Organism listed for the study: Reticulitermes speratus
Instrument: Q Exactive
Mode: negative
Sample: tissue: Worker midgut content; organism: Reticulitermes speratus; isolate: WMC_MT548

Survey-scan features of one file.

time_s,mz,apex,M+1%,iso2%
960,392.8684,1.6e4,-,-
960,434.1638,1.4e4,-,-
960,418.8449,1.4e4,-,-
960,369.9211,1.3e4,-,-
960,295.9157,1.3e4,-,-
962,330.8987,2.0e4,-,-
962,302.9427,1.7e4,-,-
962,237.8971,1.5e4,-,-
964,521.8442,1.7e4,-,-
965,376.0428,1.5e4,-,-
967,482.8104,4.2e4,-,-
967,416.8459,3.8e4,-,-
967,453.8208,2.8e4,-,-
967,281.9498,2.6e4,-,-
967,507.7985,2.6e4,-,-
967,660.7081,2.6e4,-,-
967,342.8239,2.4e4,-,-
967,424.8672,2.2e4,-,-
967,297.8268,2.2e4,-,-
967,550.7976,2.1e4,-,-
967,434.8921,1.9e4,-,-
967,353.8550,1.8e4,-,-
967,495.8428,1.6e4,-,-
967,330.9081,1.5e4,-,-
967,346.8728,1.5e4,-,-
969,324.9075,4.5e4,-,-
969,328.8846,3.8e4,-,-
969,350.9121,3.5e4,-,-
969,305.8602,3.2e4,-,-
969,443.8301,3.1e4,-,-
969,264.8826,3.1e4,-,-
969,340.8543,2.4e4,-,-
969,450.8441,2.3e4,-,-
969,326.8519,2.3e4,-,-
969,426.8371,2.2e4,-,-
969,410.8122,2.1e4,-,-
969,520.7764,1.9e4,-,-
969,490.8078,1.9e4,-,-
969,573.7881,1.8e4,-,-
969,379.8769,1.7e4,-,-
969,234.9121,1.7e4,-,-
969,324.9237,1.7e4,-,-
969,274.8898,1.6e4,-,-
969,318.8913,1.6e4,-,-
969,253.9183,1.5e4,-,-
969,226.9608,1.5e4,-,-
969,350.9230,1.5e4,-,-
969,469.8292,1.5e4,-,-
969,377.9379,1.4e4,-,-
969,601.7944,1.4e4,-,-
969,592.8360,1.3e4,-,-
971,384.8625,1.9e4,-,-
973,268.9719,1.5e4,-,-
973,338.8868,1.4e4,-,-
975,539.8227,1.6e4,-,-
975,409.8672,1.6e4,-,-
975,434.8717,1.6e4,-,-
976,480.9892,1.7e4,-,-
978,546.8389,1.7e4,-,-
978,437.8467,1.5e4,-,-
978,452.8446,1.4e4,-,-
980,412.8647,1.9e4,-,-
980,300.9617,1.5e4,-,-
982,271.2279,3.0e4,-,-
982,451.8654,1.5e4,-,-
982,261.8509,1.4e4,-,-
983,304.9385,2.0e4,-,-
983,387.8926,1.5e4,-,-
983,343.8930,1.5e4,-,-
983,300.9019,1.4e4,-,-
985,400.8571,2.3e4,-,-
985,342.8962,1.8e4,-,-
985,518.8314,1.7e4,-,-
985,364.8867,1.7e4,-,-
985,400.9080,1.4e4,-,-
985,382.8851,1.3e4,-,-
985,295.0433,1.3e4,-,-
985,280.8557,1.3e4,-,-
987,453.8573,1.8e4,-,-
987,425.8631,1.7e4,-,-
987,445.8316,1.5e4,-,-
987,491.8233,1.4e4,-,-
988,475.8481,2.2e4,-,-
988,363.9037,1.3e4,-,-
988,446.8327,1.3e4,-,-
988,237.9297,1.3e4,-,-
990,573.7890,1.5e4,-,-
990,341.8799,1.5e4,-,-
990,511.8181,1.3e4,-,-
992,469.1372,2.9e4,-,-
992,446.9045,1.8e4,-,-
993,681.2964,2.2e4,-,-
993,325.8621,1.4e4,-,-
995,374.8948,1.4e4,-,-
997,366.9047,2.1e4,-,-
997,268.9720,1.3e4,-,-
999,511.7920,1.7e4,-,-
999,412.8512,1.6e4,-,-
999,292.9577,1.5e4,-,-
1000,348.8947,1.6e4,-,-
